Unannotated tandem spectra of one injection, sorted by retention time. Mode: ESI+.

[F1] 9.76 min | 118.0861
mass, RelativeIntensity
116.0244, 8
118.0865, 100

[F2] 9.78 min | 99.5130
mass, RelativeIntensity
87.0070, 100
88.0028, 83

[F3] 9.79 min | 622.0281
mass, RelativeIntensity
168.0009, 11
245.9342, 18
252.9224, 9
269.0052, 12
290.9324, 12
326.3607, 12
339.8577, 10
373.9637, 11
409.4277, 11
434.9666, 11
442.8204, 15
443.2039, 17
462.7594, 10
480.2852, 10
518.7685, 10
519.0745, 11
529.4669, 14
534.8207, 10
540.0089, 21
544.8770, 12
572.7422, 10
622.0259, 100

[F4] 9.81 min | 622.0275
mass, RelativeIntensity
74.9392, 8
150.9965, 9
172.9014, 8
183.0076, 9
204.1381, 10
245.9339, 8
262.9223, 8
367.8460, 8
371.9753, 16
449.8081, 8
463.2558, 9
488.3283, 12
493.2905, 14
496.8918, 11
519.7823, 8
524.7469, 9
531.7567, 9
532.7912, 8
540.0048, 15
558.8070, 9
602.7045, 8
622.0328, 100

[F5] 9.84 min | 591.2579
mass, RelativeIntensity
167.0320, 4
436.7920, 4
458.2144, 5
458.2492, 5
460.2133, 4
471.2352, 4
473.2318, 6
474.1941, 4
474.2399, 4
475.2097, 5
481.7765, 4
485.1848, 5
487.2505, 21
503.1858, 5
510.7630, 4
524.7828, 7
528.8459, 4
531.2422, 11
532.2452, 11
589.0797, 5
589.2593, 9
591.2604, 100

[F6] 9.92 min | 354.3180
mass, RelativeIntensity
78.0020, 38
93.0356, 33
130.1573, 33
147.0834, 37
154.0998, 25
253.8753, 26
271.9067, 37
273.8810, 25
302.9236, 38
305.0748, 57
305.1229, 61
307.9041, 48
318.3737, 43
325.9096, 32
331.0448, 29
331.3056, 100
332.3033, 48
334.1298, 50
342.2544, 37
343.1456, 27
350.3938, 33
351.2473, 29

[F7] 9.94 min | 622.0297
mass, RelativeIntensity
221.9815, 9
228.0755, 9
283.0395, 9
289.9554, 13
329.9499, 9
351.8859, 9
360.8078, 12
361.3603, 8
365.3228, 9
381.8134, 10
421.0249, 8
436.3216, 10
440.7877, 9
455.8014, 10
475.9915, 11
496.7827, 8
510.2224, 12
540.0020, 11
556.7844, 11
562.7712, 9
577.2242, 11
622.0232, 100

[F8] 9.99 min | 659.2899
mass, RelativeIntensity
332.8507, 5
334.8492, 5
350.8556, 6
392.8360, 5
437.3605, 8
437.7519, 5
437.8321, 5
495.2634, 5
508.8022, 5
511.1654, 7
542.9821, 6
552.0616, 5
571.1593, 6
574.9472, 5
583.2633, 5
593.7488, 5
604.0660, 5
605.2515, 6
631.1276, 6
639.3257, 5
656.3919, 6
659.2917, 100

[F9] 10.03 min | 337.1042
mass, RelativeIntensity
109.1020, 9
118.9953, 6
159.0301, 6
165.1423, 7
177.0466, 6
185.0155, 5
203.0229, 13
227.1307, 6
241.2246, 16
243.0530, 6
259.8972, 8
261.0637, 20
279.0764, 13
296.1982, 5
308.9023, 7
308.9238, 9
314.1740, 12
316.3631, 7
317.0354, 6
331.2153, 11
335.1808, 100
337.1014, 22

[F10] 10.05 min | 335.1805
mass, RelativeIntensity
109.1002, 12
162.9033, 8
167.0045, 8
201.1828, 9
203.0255, 41
241.2233, 22
261.0624, 9
263.0708, 8
275.2614, 9
279.0730, 11
289.9373, 12
292.1841, 8
303.2331, 9
306.1581, 11
310.7321, 11
310.8609, 10
313.1999, 14
317.2148, 11
317.2884, 8
325.6682, 9
331.2206, 10
335.1848, 100

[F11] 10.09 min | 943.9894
mass, RelativeIntensity
80.9485, 18
277.0111, 8
379.0734, 10
425.3148, 8
431.1335, 9
435.9838, 13
456.4466, 8
480.7355, 8
603.4506, 8
609.3287, 9
627.4930, 8
670.8122, 10
678.2287, 9
678.8507, 11
697.2537, 9
767.7877, 11
783.7620, 11
846.6267, 8
901.1179, 8
903.5930, 9
940.5481, 8
943.9978, 100

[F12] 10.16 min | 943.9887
mass, RelativeIntensity
243.0683, 9
291.1931, 18
313.2774, 20
315.0585, 8
321.8358, 10
365.2285, 21
391.2270, 15
429.2115, 9
468.9611, 9
601.4222, 12
603.4608, 8
610.7856, 10
621.4723, 23
643.1497, 8
667.4522, 8
705.2380, 8
717.3193, 10
783.7037, 9
796.4447, 11
797.3827, 8
807.5994, 9
943.9873, 100

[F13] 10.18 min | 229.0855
mass, RelativeIntensity
131.0498, 22
135.9387, 8
136.9541, 11
155.0591, 8
159.0401, 11
159.9653, 11
164.9380, 8
165.9634, 7
175.0418, 22
186.9520, 15
186.9811, 9
187.8778, 9
197.0136, 8
201.0921, 9
202.9426, 11
204.9659, 8
206.9519, 8
214.0601, 10
217.9311, 8
219.7911, 16
226.0607, 13
229.0888, 100

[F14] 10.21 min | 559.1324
mass, RelativeIntensity
118.0572, 1
240.9218, 3
271.2538, 1
284.0315, 1
298.0781, 2
299.0683, 1
300.0474, 2
301.0604, 3
371.0775, 1
371.1346, 2
373.0936, 4
428.7565, 2
459.3240, 2
477.0158, 2
485.7975, 2
489.0981, 2
495.0565, 2
508.3493, 2
523.1180, 2
533.2227, 2
556.4995, 1
559.1328, 100

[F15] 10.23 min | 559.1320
mass, RelativeIntensity
192.9130, 2
225.0402, 4
225.0631, 3
242.9473, 3
300.0541, 2
314.8091, 2
365.0556, 2
372.1135, 2
382.8817, 3
391.8095, 2
418.1468, 3
422.1444, 2
423.3044, 3
492.0285, 3
494.9899, 2
501.1355, 2
511.0219, 5
512.2697, 2
515.0065, 3
515.2081, 6
539.6862, 2
559.1302, 100

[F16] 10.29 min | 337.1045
mass, RelativeIntensity
99.9890, 13
109.1019, 9
111.0796, 12
123.1168, 8
143.8815, 8
174.9603, 17
176.9761, 12
189.0059, 16
229.0008, 7
239.0526, 8
241.0708, 14
271.0818, 11
276.8604, 12
291.8717, 8
293.2285, 8
303.0838, 10
309.8990, 8
322.8892, 13
330.6604, 16
335.3819, 10
337.1025, 100

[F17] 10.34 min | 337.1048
mass, RelativeIntensity
133.9734, 8
149.9831, 15
165.9303, 7
207.2125, 12
208.9053, 8
222.8947, 12
249.9023, 6
255.8639, 10
265.9024, 14
272.9066, 9
275.9572, 10
284.9276, 8
290.8438, 8
290.8895, 5
292.7887, 9
292.8540, 8
296.2066, 8
332.8368, 8
333.8540, 10
335.1783, 13
335.2300, 11
337.1077, 100

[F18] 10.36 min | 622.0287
mass, RelativeIntensity
117.0688, 11
239.1862, 11
257.0054, 11
288.9367, 11
329.8994, 11
339.4188, 10
340.2404, 15
349.9691, 16
364.3050, 11
369.3323, 14
381.2946, 11
413.9695, 14
415.9709, 11
459.1856, 11
477.9882, 13
524.5088, 15
558.0131, 16
561.0125, 11
564.9211, 12
600.6808, 15
620.3726, 11
622.0220, 100

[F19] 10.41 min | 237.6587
mass, RelativeIntensity
95.0849, 18
100.9966, 7
116.9809, 10
123.1158, 5
131.0009, 36
149.0089, 36
167.0212, 18
174.9048, 5
178.9897, 4
188.0744, 5
190.9890, 4
193.1069, 11
205.0154, 5
208.1408, 9
217.1456, 82
219.7522, 8
220.2390, 6
226.1013, 4
226.1495, 100
228.8318, 9

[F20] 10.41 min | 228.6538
mass, RelativeIntensity
111.0777, 67
119.9726, 53
131.0010, 100
133.0789, 60
135.9219, 42
142.9854, 70
149.0184, 70
163.9761, 67
174.1037, 60
181.9399, 60
186.9914, 72
188.1285, 58
191.9812, 49
193.9107, 49
194.9422, 42
201.0441, 49
204.9626, 49
217.1454, 56
226.1552, 72
227.0631, 44
227.0861, 91
227.1511, 51

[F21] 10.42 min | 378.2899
mass, RelativeIntensity
85.0999, 4
95.0846, 8
96.0892, 3
109.1005, 8
112.0284, 16
131.0024, 6
149.0124, 8
167.0249, 12
223.0514, 13
245.1623, 6
267.2719, 9
268.2784, 3
323.2288, 5
324.2310, 3
341.2350, 17
341.3071, 16
342.2330, 3
342.3095, 6
359.2491, 27
359.3147, 6
360.2477, 6
378.2905, 100

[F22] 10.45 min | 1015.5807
mass, RelativeIntensity
626.6949, 4
657.1914, 6
657.2668, 100
658.2784, 22
659.2670, 11
757.5881, 4

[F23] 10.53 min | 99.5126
mass, RelativeIntensity
74.9373, 15
78.9993, 19
87.9910, 24
88.0048, 19
88.9992, 21
97.0110, 100
97.1088, 25

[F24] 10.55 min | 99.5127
mass, RelativeIntensity
88.0046, 84
88.0247, 18
89.0003, 11
92.9483, 17
97.0099, 100

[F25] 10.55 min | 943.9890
mass, RelativeIntensity
202.0828, 8
274.1870, 11
275.2644, 10
313.2804, 10
314.2780, 9
333.7623, 8
337.1065, 8
454.7429, 10
454.9451, 8
587.4670, 9
655.7347, 9
699.2665, 11
703.1548, 9
730.6202, 11
760.2816, 9
781.5648, 14
788.0964, 11
858.4586, 10
925.4942, 8
927.5477, 11
930.3988, 9
943.9827, 100

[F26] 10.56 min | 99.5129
mass, RelativeIntensity
79.0172, 36
87.9887, 15
97.0112, 100
99.5110, 67

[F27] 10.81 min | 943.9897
mass, RelativeIntensity
255.2599, 10
282.9563, 8
302.8225, 14
308.8708, 10
360.1690, 9
364.8262, 9
431.8365, 9
463.7452, 9
520.8201, 11
599.6464, 13
614.3696, 12
618.2317, 9
765.7690, 12
801.6539, 13
812.5485, 13
821.8911, 8
848.3712, 8
876.5116, 13
906.3788, 9
910.4309, 9
922.3606, 9
944.0009, 100

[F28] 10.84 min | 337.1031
mass, RelativeIntensity
81.0314, 8
156.8951, 8
172.9039, 10
204.8844, 5
219.1863, 9
235.1214, 8
305.3480, 5
306.8743, 11
308.8671, 5
311.8470, 9
311.8771, 11
311.9458, 10
320.3098, 8
324.6902, 19
333.2013, 14
337.1057, 100

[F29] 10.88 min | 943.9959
mass, RelativeIntensity
251.0670, 16
288.9190, 9
312.8252, 9
327.2172, 9
329.8069, 13
409.8295, 10
413.1274, 10
420.4413, 11
514.7046, 15
519.2948, 12
652.6245, 10
698.5961, 13
733.4886, 9
749.6450, 9
794.1446, 9
833.4456, 9
840.8811, 12
843.0311, 15
843.5720, 10
844.5605, 11
892.9358, 9
943.9875, 100

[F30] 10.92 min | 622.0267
mass, RelativeIntensity
97.0967, 8
125.9901, 7
229.9534, 7
247.9144, 7
258.0547, 6
268.1456, 7
269.9361, 15
296.0153, 5
346.9223, 6
351.7905, 7
386.7367, 8
393.9683, 6
397.3687, 6
426.0780, 6
459.7964, 7
468.2289, 6
486.8650, 8
496.0165, 7
520.7238, 6
542.7361, 6
613.8557, 6
622.0278, 100

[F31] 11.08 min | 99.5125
mass, RelativeIntensity
88.0047, 99
88.5061, 16
90.5084, 20
97.0109, 100
99.5118, 98

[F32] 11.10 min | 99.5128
mass, RelativeIntensity
81.0622, 13
88.0038, 12
97.0106, 100

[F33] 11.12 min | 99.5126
mass, RelativeIntensity
84.9510, 38
88.0041, 30
89.0042, 35
92.9483, 15
97.0091, 100

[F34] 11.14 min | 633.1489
mass, RelativeIntensity
115.0924, 2
135.1145, 2
148.0696, 2
162.8839, 2
175.1264, 2
203.1744, 3
223.0575, 2
227.0219, 2
270.9782, 2
285.0287, 2
286.0107, 3
299.0593, 3
300.0944, 3
326.9229, 3
355.0797, 3
371.1036, 5
372.1036, 6
373.2040, 3
383.6986, 4
513.7478, 2
616.3820, 3
633.1487, 100

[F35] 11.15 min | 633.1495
mass, RelativeIntensity
180.0271, 1
213.2053, 2
223.0570, 1
225.0439, 4
226.0527, 2
271.2806, 2
285.0105, 2
292.9638, 1
301.0690, 2
357.0670, 1
361.0268, 1
372.1064, 2
373.1018, 3
374.0893, 2
376.1012, 1
438.8308, 1
447.1143, 4
448.1188, 2
466.7018, 1
547.6782, 1
617.4649, 2
633.1518, 100

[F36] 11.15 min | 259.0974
mass, RelativeIntensity
90.9755, 9
128.9641, 6
156.0569, 8
160.9854, 7
177.0520, 8
189.1039, 13
202.0247, 12
213.0520, 10
217.0485, 7
227.0749, 8
228.0786, 9
228.9765, 11
229.0508, 22
230.8904, 7
231.0782, 7
233.9145, 9
234.8930, 7
243.0699, 7
243.8914, 7
256.8837, 9
256.9493, 8
259.0998, 100

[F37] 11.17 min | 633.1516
mass, RelativeIntensity
178.9583, 8
184.9979, 8
185.1258, 9
192.0700, 9
200.1197, 7
208.9228, 12
223.0749, 13
225.0399, 7
261.1585, 7
297.0388, 7
299.0639, 8
335.9883, 7
352.7968, 9
355.4165, 8
358.0643, 7
373.1018, 7
403.2575, 8
434.7753, 9
445.1140, 9
471.7336, 7
627.6006, 8
633.1513, 100

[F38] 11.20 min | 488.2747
mass, RelativeIntensity
95.0803, 5
103.0392, 5
150.0639, 5
173.0126, 6
229.1424, 6
263.0905, 5
267.1445, 5
279.0414, 6
287.9280, 5
315.0689, 5
317.0419, 9
317.1269, 5
317.1768, 27
318.1879, 7
319.1722, 6
332.9837, 8
335.1898, 35
336.1897, 5
352.7885, 5
354.2123, 5
357.0986, 7
488.2713, 100

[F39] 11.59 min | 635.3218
mass, RelativeIntensity
431.1859, 2
433.2098, 2
434.2463, 2
445.1988, 2
447.2179, 4
448.2335, 2
459.2178, 3
460.2235, 3
461.2336, 6
462.2510, 2
473.2294, 2
478.2321, 2
519.2391, 3
533.2579, 2
535.2676, 3
561.2884, 20
562.2898, 6
563.3019, 6
564.3142, 2
607.2922, 4
607.3276, 2
635.3238, 100

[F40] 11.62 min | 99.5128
mass, RelativeIntensity
88.0045, 28
97.0121, 84
97.9898, 34
98.0084, 100

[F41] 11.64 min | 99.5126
mass, RelativeIntensity
74.9397, 16
87.9688, 11
88.0003, 16
88.0758, 9
88.9204, 13
89.0408, 12
92.9469, 15
97.0091, 100
98.0063, 48

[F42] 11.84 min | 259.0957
mass, RelativeIntensity
118.9607, 5
180.0896, 4
189.0561, 13
199.9881, 6
200.1052, 7
203.8848, 5
205.0485, 10
217.0180, 4
217.0475, 26
217.0880, 5
217.8804, 7
226.9982, 8
227.0764, 15
228.0712, 5
229.0508, 25
233.9005, 4
234.9052, 5
243.0679, 8
244.0863, 6
251.9008, 7
253.9040, 8
259.0991, 100

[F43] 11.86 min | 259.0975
mass, RelativeIntensity
117.9572, 7
161.0618, 7
189.0223, 7
189.1113, 7
203.0733, 7
203.0913, 7
205.0505, 8
205.8902, 7
214.9044, 7
215.0720, 10
215.1209, 13
217.0887, 19
218.9735, 7
227.0669, 32
229.0483, 33
232.8763, 7
235.8977, 10
237.8914, 9
241.0827, 8
253.8961, 8
256.9156, 7
259.0998, 100

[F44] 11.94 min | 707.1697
mass, RelativeIntensity
87.0414, 4
203.0494, 4
224.0647, 8
238.8885, 4
285.0016, 4
354.7403, 5
355.0753, 8
357.0654, 4
361.0516, 4
373.2332, 6
389.7254, 5
423.9579, 5
431.0756, 4
446.1209, 9
448.1653, 4
504.7219, 5
576.8926, 5
616.6266, 5
618.8154, 4
698.2055, 4
702.8117, 4
707.1705, 100

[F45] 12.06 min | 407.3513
mass, RelativeIntensity
79.0534, 6
97.0253, 4
123.0789, 3
132.9864, 4
140.0821, 4
141.0539, 44
162.9075, 4
179.1487, 4
183.1000, 4
230.0941, 5
241.0011, 5
286.9427, 4
290.8031, 3
317.3949, 3
330.3418, 4
335.1888, 15
347.3324, 3
365.3320, 6
389.3383, 4
395.8623, 4
397.9616, 3
407.3512, 100

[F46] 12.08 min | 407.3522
mass, RelativeIntensity
121.0628, 5
123.0440, 7
137.1338, 8
141.0550, 34
142.0480, 6
148.1303, 7
183.2160, 9
203.1801, 4
205.1539, 7
224.9017, 5
289.2909, 5
317.1824, 22
335.1850, 12
335.2563, 7
336.2685, 7
337.8340, 4
353.7972, 6
368.6880, 5
371.3860, 9
390.3405, 8
391.3499, 8
407.3522, 100

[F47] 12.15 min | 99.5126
mass, RelativeIntensity
78.9934, 15
88.0053, 48
89.0052, 26
97.0091, 100
98.0105, 21

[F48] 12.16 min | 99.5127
mass, RelativeIntensity
82.0631, 13
83.2295, 6
90.5076, 12
91.3774, 20
97.0093, 74
98.0070, 11
99.5119, 100

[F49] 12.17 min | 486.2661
mass, RelativeIntensity
97.0271, 20
116.0517, 15
145.0572, 17
175.0365, 16
184.8903, 18
189.0094, 23
190.9601, 17
199.1294, 16
208.9922, 18
218.9770, 15
230.0678, 18
239.2470, 16
290.9594, 16
310.0909, 21
311.0627, 17
323.1120, 24
324.1127, 26
335.1518, 48
356.1868, 31
358.1477, 100
440.7425, 18
483.7846, 16

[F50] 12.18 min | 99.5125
mass, RelativeIntensity
74.9409, 11
78.9998, 8
88.0016, 10
94.9407, 6
97.0102, 100
98.0082, 11

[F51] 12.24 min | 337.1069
mass, RelativeIntensity
167.9237, 10
168.8684, 11
171.0242, 12
188.9368, 9
193.1983, 7
212.0590, 7
227.9739, 7
232.8820, 8
233.8807, 10
242.8500, 7
256.2638, 6
297.3494, 10
302.8015, 5
308.9118, 6
324.2526, 7
337.1089, 100

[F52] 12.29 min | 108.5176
mass, RelativeIntensity
86.5034, 33
98.0122, 67
103.5257, 64
108.5175, 100

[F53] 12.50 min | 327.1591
mass, RelativeIntensity
115.9651, 15
146.9167, 10
147.9738, 12
194.8836, 11
210.8806, 14
225.0986, 11
228.8902, 20
233.8970, 10
235.9024, 20
238.8804, 11
243.8838, 23
247.1002, 13
255.0635, 17
261.8913, 90
262.8933, 22
263.8904, 42
279.9043, 13
281.9004, 23
284.9166, 18
285.9057, 13
325.3260, 12
327.1622, 100

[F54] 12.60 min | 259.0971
mass, RelativeIntensity
90.9782, 39
132.0740, 13
141.9819, 10
145.0655, 9
146.0379, 9
148.0782, 10
164.1212, 9
172.0869, 11
174.1002, 10
176.0511, 10
181.0655, 12
190.9644, 11
203.0112, 12
217.0511, 15
217.1118, 11
229.0527, 43
230.8612, 12
241.0937, 10
243.8810, 10
245.0680, 11
254.8827, 10
259.1008, 100

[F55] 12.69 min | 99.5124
mass, RelativeIntensity
76.9373, 8
83.0863, 8
88.0050, 21
97.0106, 100

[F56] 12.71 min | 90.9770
mass, RelativeIntensity
89.0012, 100

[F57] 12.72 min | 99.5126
mass, RelativeIntensity
78.9968, 15
83.0871, 9
88.0036, 31
95.0295, 18
97.0099, 100

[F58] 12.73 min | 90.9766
mass, RelativeIntensity
88.0052, 100

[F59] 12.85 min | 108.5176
mass, RelativeIntensity
98.0088, 81
106.0129, 100

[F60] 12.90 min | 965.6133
mass, RelativeIntensity
184.8899, 8
242.9361, 6
261.2281, 5
269.8943, 8
313.2770, 6
335.2605, 11
341.2999, 8
363.2207, 5
363.7501, 7
459.8814, 8
464.8186, 6
493.0068, 6
519.2949, 8
528.7334, 5
568.9683, 5
603.5079, 6
620.5541, 10
681.3411, 16
712.9357, 6
942.0358, 6
962.6636, 7
965.6182, 100

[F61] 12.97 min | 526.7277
mass, RelativeIntensity
80.9454, 7
82.9460, 9
159.1186, 7
185.8877, 12
190.9038, 100
192.9043, 8
197.0290, 7
208.9133, 43
226.9527, 12
248.8880, 6
289.0708, 7
309.8470, 7
320.8551, 12
321.8069, 6
327.1071, 7
356.9382, 8
361.8741, 8
410.6970, 8
439.0886, 9
442.8051, 7
488.7104, 7
524.3239, 8

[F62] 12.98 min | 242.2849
mass, RelativeIntensity
85.1012, 10
90.9764, 8
96.0809, 9
125.1108, 7
157.1797, 10
162.9063, 7
179.9813, 6
186.1020, 10
197.1089, 6
201.9744, 14
242.2871, 100

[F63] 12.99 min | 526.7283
mass, RelativeIntensity
158.9625, 11
164.0984, 10
184.8888, 18
190.8529, 10
190.9004, 100
208.9107, 44
216.9126, 12
220.8618, 9
226.9554, 11
284.8126, 11
308.8383, 9
310.8390, 8
312.7657, 12
314.9843, 8
320.1972, 9
358.0772, 8
411.8256, 8
444.8655, 8
460.7990, 10
482.7869, 9
493.0610, 10
524.5765, 9

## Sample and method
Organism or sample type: Citrus sinensis
MS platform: maXis 4G
Preparation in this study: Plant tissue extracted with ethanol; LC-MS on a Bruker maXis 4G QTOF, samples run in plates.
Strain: Hamlin
Hlb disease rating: 3
Material: Leaf
Genotype: rootstock: Swingle
Health: Sick
Dataset: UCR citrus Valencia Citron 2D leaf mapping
